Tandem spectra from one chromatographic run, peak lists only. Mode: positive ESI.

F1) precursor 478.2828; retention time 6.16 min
over 25%:
478.2822
up to 25%:
89.0613; 133.0871; 147.0817; 171.0647; 177.1129; 191.1066; 199.0959; 243.1212; 261.1343; 305.1577; 349.1844; 375.1995; 377.1956; 393.2082; 421.2205; 437.2369; 451.2313; 465.2470; 475.2763; 475.7787; 476.2824

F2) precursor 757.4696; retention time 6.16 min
over 25%:
757.4708
up to 25%:
89.0594

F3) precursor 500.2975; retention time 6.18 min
over 25%:
500.2960
up to 25%:
89.0606; 133.0870; 144.0775; 147.0803; 155.0685; 166.0912; 177.1127; 191.1080; 199.0948; 305.1584; 349.1845; 393.2097; 437.2346; 438.2399; 451.2309; 465.2463; 481.2630; 482.2650; 495.2565; 497.2879; 497.7900

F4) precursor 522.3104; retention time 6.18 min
over 25%:
522.3090
up to 25%:
89.0615; 102.0692; 133.0870; 144.0787; 147.0816; 177.1130; 191.1072; 199.0954; 233.0688; 305.1576; 349.1858; 393.2121; 437.2368; 438.2393; 451.2286; 481.2611; 482.2654; 495.2567; 519.2992; 519.8034; 520.3014

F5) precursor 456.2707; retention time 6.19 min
over 25%:
456.2691
up to 25%:
89.0618; 102.0675; 133.0871; 147.0813; 164.9493; 171.0615; 177.1136; 191.1058; 199.0928; 233.0733; 261.1306; 305.1559; 349.1822; 377.1895; 393.2118; 421.2180; 437.2390; 451.2328; 453.2612; 453.7642; 454.0469

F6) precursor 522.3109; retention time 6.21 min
over 25%:
522.3080
up to 25%:
89.0617; 133.0863; 144.0787; 147.0821; 166.0904; 177.1130; 184.0756; 191.1070; 243.1201; 305.1585; 349.1841; 393.2115; 437.2363; 451.2288; 465.2492; 481.2614; 482.2666; 495.2563; 519.2986; 519.7970; 520.3059

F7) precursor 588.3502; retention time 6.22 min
over 25%:
316.1868; 588.3477
up to 25%:
89.0612; 124.0822; 133.0867; 144.0775; 147.0795; 166.0910; 173.0961; 177.1120; 221.1380; 317.1911; 393.2139; 437.2346; 481.2649; 525.2866; 539.2739; 569.3135; 570.3121; 583.3096; 585.3364; 585.8391

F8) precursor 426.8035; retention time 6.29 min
over 25%:
90.0561; 266.1801; 284.1910; 302.2014; 310.1696; 328.1809
up to 25%:
183.1752; 223.1383; 239.1341; 241.1478; 259.1586; 267.1832; 272.2227; 282.1750; 285.1927; 303.2045; 311.1729; 320.2104; 329.1840; 330.1857; 346.1913; 399.2192

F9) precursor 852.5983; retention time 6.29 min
over 25%:
316.1868; 581.3838; 582.3865
up to 25%:
310.1705; 328.1809; 329.1837; 346.1913; 399.2177; 537.3940; 583.3892; 599.3947; 757.4703

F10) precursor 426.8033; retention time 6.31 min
over 25%:
90.0565; 266.1796; 284.1898; 302.2003; 310.1685; 328.1805
up to 25%:
223.1366; 241.1489; 243.1619; 259.1607; 261.1743; 267.1830; 272.2210; 282.1784; 285.1913; 303.2021; 311.1721; 312.1771; 320.2100; 329.1838; 346.1907; 399.2149

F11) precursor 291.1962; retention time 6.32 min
over 25%:
223.1370; 241.1485; 259.1598; 266.1797; 284.1898
up to 25%:
81.9970; 95.0884; 97.9925; 112.0387; 142.9913; 146.0133; 196.0657; 217.0504; 224.1369; 225.1508; 243.1677; 254.2177; 260.1574; 261.1781; 267.1833; 282.1729; 285.1922

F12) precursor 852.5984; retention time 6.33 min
over 25%:
316.1868; 581.3842; 582.3867
up to 25%:
310.1703; 311.1289; 328.1798; 346.1910; 399.2167; 537.3926; 583.3879; 599.3944; 757.4689

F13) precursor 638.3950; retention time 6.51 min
over 25%:
152.0721; 638.3865
up to 25%:
106.0637; 134.0612; 313.2718; 635.3984

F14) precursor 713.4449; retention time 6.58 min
over 25%:
713.4450

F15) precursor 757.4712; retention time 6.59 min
over 25%:
757.4709

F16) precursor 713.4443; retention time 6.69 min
over 25%:
713.4443

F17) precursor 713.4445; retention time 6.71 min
over 25%:
713.4443

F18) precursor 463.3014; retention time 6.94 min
over 25%:
463.3043
up to 25%:
345.2336; 398.2476; 419.2484; 421.2683; 433.2705; 434.2689

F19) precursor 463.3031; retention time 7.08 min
over 25%:
463.3042
up to 25%:
165.0901; 312.2338; 337.1589; 339.2234; 345.2380; 346.2369; 377.1978; 380.2992

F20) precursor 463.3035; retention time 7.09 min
over 25%:
463.3042
up to 25%:
109.1049; 215.0905; 321.2629; 326.2478; 337.1636; 345.2384; 461.3282

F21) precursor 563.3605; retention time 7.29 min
over 25%:
563.3563
up to 25%:
177.1166; 221.1406; 560.3947; 561.4086

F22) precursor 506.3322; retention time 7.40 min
over 25%:
488.3195; 489.3260
up to 25%:
208.0450; 233.1319; 281.1773; 490.3285

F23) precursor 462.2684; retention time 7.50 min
over 25%:
208.0442; 444.2567; 445.2605; 462.2670
up to 25%:
181.0290; 196.0423; 209.0472; 210.0386; 416.2568; 446.2599; 447.2592; 459.2985

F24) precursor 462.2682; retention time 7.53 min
over 25%:
208.0428; 444.2577; 462.2676
up to 25%:
165.0928; 181.0339; 209.0490; 416.2624; 445.2615; 446.2601

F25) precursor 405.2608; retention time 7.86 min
over 25%:
405.2607
up to 25%:
319.1937; 337.2072; 338.2070; 355.2168

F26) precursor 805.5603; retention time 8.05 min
over 25%:
805.5575
up to 25%:
355.2681; 356.2648; 357.2736; 358.2886; 413.2282; 413.2692; 414.2730; 415.2861; 802.4980; 803.5104

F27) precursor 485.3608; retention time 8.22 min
over 25%:
485.3593
up to 25%:
263.1645; 375.1741; 467.3489; 483.3187; 483.3828

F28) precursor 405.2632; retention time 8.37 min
over 25%:
405.2608
up to 25%:
321.2085; 339.2212; 340.2333; 360.3247

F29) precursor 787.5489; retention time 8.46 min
over 25%:
787.5464
up to 25%:
89.0614; 357.2836; 358.2864; 395.2552; 396.2561; 397.2696; 415.2835; 416.2821; 731.5578; 771.5591; 772.5443; 785.5236

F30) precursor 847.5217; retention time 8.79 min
over 25%:
811.5469; 812.5458
up to 25%:
813.5515; 814.5556; 845.5198; 847.5197

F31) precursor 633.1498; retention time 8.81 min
over 25%:
633.1496
up to 25%:
223.0637; 224.0663; 225.0468; 281.0501; 283.0493; 285.0025; 286.0110; 287.0088; 288.0054; 299.0609; 301.0615; 329.2457; 341.0197; 355.0738; 356.0719; 357.0663; 358.0696; 359.0323; 361.0268; 373.0969; 631.4777

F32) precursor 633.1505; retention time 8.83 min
over 25%:
633.1489
up to 25%:
223.0638; 224.0667; 225.0514; 266.9987; 281.0535; 285.0136; 287.0039; 299.0654; 301.0564; 302.0656; 329.2430; 343.0160; 355.0712; 356.0708; 357.0692; 358.0687; 360.0266; 361.0277; 372.1032; 373.0981; 631.4024

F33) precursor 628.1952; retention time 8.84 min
over 25%:
223.0652; 225.0439; 281.0527; 285.0099; 299.0617; 355.0707; 356.0709; 359.0271; 625.3916
up to 25%:
224.0648; 226.0447; 267.0003; 300.0591; 301.0618; 341.0158; 343.0126; 357.0683; 361.0354; 371.1012; 372.1042; 429.0863; 626.3958

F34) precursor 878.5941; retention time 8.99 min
over 25%:
878.5953
up to 25%:
254.2103; 641.4067

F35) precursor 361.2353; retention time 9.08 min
over 25%:
361.2356
up to 25%:
184.8896

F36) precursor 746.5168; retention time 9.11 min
over 25%:
746.5164
up to 25%:
164.9203; 184.8893; 222.8828

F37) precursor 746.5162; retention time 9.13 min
over 25%:
746.5153
up to 25%:
184.0742; 284.8177; 743.5804; 744.4507

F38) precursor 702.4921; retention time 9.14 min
over 25%:
702.4910
up to 25%:
663.4409; 664.4769; 700.4200

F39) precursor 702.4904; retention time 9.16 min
over 25%:
702.4906
up to 25%:
308.2926; 641.4156; 643.4357; 663.4479; 699.4514

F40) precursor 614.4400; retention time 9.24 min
over 25%:
614.4404
up to 25%:
184.8892; 339.2475

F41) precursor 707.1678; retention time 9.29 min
over 25%:
707.1687
up to 25%:
73.0476; 149.0448; 164.9207; 184.0776; 223.0623; 225.0465; 242.8470; 268.0028; 281.0520; 287.0069; 299.0615; 300.0611; 343.0164; 355.0695; 356.0719; 357.0714; 360.0285; 361.0271; 371.0974; 374.0919; 427.3216

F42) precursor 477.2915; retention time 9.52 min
over 25%:
253.0434; 309.1053; 365.1691
up to 25%:
80.9489; 119.0844; 138.9082; 147.1176; 184.8920; 254.0424; 310.1093; 327.1162; 346.7911; 366.1716; 415.3152; 461.2667; 474.3401; 475.3458; 477.2917

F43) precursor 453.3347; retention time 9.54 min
over 25%:
187.0371
up to 25%:
80.9480; 184.8907; 188.0396; 270.3190; 450.2881; 451.2852; 453.3351

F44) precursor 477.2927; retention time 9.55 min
over 25%:
253.0430; 309.1068
up to 25%:
80.9473; 147.1179; 184.8893; 254.0394; 307.1146; 363.1722; 365.1689; 416.3249; 474.3393; 475.3369

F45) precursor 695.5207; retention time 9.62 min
over 25%:
321.2419; 695.5222
up to 25%:
322.2486; 323.2608; 339.2668; 357.2761; 397.2698; 414.3009; 415.3011; 446.7238; 625.4184; 626.4393

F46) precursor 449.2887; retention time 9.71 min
over 25%:
449.2860
up to 25%:
184.8896; 187.0361; 447.3052

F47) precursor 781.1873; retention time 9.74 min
over 25%:
781.1860
up to 25%:
223.0623; 226.9491; 281.0522; 283.0529; 285.0073; 298.0815; 299.0585; 300.0598; 341.0161; 342.0259; 355.0710; 356.0713; 357.0675; 359.0326; 372.0943; 373.1031; 427.3155; 429.3287; 431.0849; 447.1182; 625.4153

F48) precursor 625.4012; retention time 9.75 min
over 25%:
622.0276
up to 25%:
393.9727; 475.9929; 477.9912; 540.0054; 558.0203; 623.0314; 625.3932

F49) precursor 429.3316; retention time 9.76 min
over 25%:
429.3317
up to 25%:
85.1026; 165.0913; 167.0725; 177.0974; 191.1061; 427.3056

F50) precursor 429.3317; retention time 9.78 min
over 25%:
429.3317
up to 25%:
163.1142; 165.0959; 167.0730; 189.0957; 427.2982

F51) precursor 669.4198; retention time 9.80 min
over 25%:
669.4209
up to 25%:
284.8163; 427.3155; 429.3416

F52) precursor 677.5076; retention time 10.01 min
over 25%:
677.5051
up to 25%:
208.8953; 417.2632; 435.2824; 436.2867; 443.3460; 572.4687; 590.4844; 591.4777; 659.5021; 675.4160; 675.6636

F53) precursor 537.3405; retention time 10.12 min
over 25%:
537.3388
up to 25%:
80.9488; 184.8885; 196.8653; 198.8651; 281.2953; 282.2809; 283.2806; 299.3061; 499.2792; 535.3304

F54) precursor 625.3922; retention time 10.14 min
over 25%:
622.0285; 623.0308
up to 25%:
477.9902; 540.0051; 558.0180; 625.3935

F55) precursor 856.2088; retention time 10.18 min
over 25%:
856.2089
up to 25%:
355.0712; 356.0745; 357.0691; 430.0888; 853.2056; 854.5844

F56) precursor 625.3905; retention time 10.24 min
over 25%:
622.0280; 623.0303
up to 25%:
393.9703; 475.9961; 477.9904; 540.0066; 558.0159; 625.3945

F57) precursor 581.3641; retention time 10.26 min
over 25%:
581.3663
up to 25%:
216.9255; 265.2528; 457.3648; 578.4247

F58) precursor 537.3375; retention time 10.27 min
over 25%:
282.2810; 537.3397
up to 25%:
80.9486; 216.9215; 281.2917; 283.2863; 300.0625; 318.7940; 457.3625; 499.2746

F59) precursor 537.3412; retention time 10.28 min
over 25%:
537.3389
up to 25%:
184.8892; 208.8910; 281.0549; 281.2960; 282.2802; 283.2810; 299.3090; 300.3093; 457.3592

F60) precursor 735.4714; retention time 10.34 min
over 25%:
699.4909; 700.4967
up to 25%:
80.9489; 82.9472; 419.2616; 677.5107; 678.5166; 679.5178; 701.4967; 735.4708

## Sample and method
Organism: Homo sapiens
Mass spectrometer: maXis
Preparation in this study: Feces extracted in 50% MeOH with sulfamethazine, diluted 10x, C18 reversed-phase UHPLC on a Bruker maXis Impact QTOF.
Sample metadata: clinical group: HIV infection with opioid and methamphetamine addiction; material: feces; extract: 50% methanol; method: C18 RP-UHPLC, Bruker maXis Impact; treatment: with buffer
Dataset: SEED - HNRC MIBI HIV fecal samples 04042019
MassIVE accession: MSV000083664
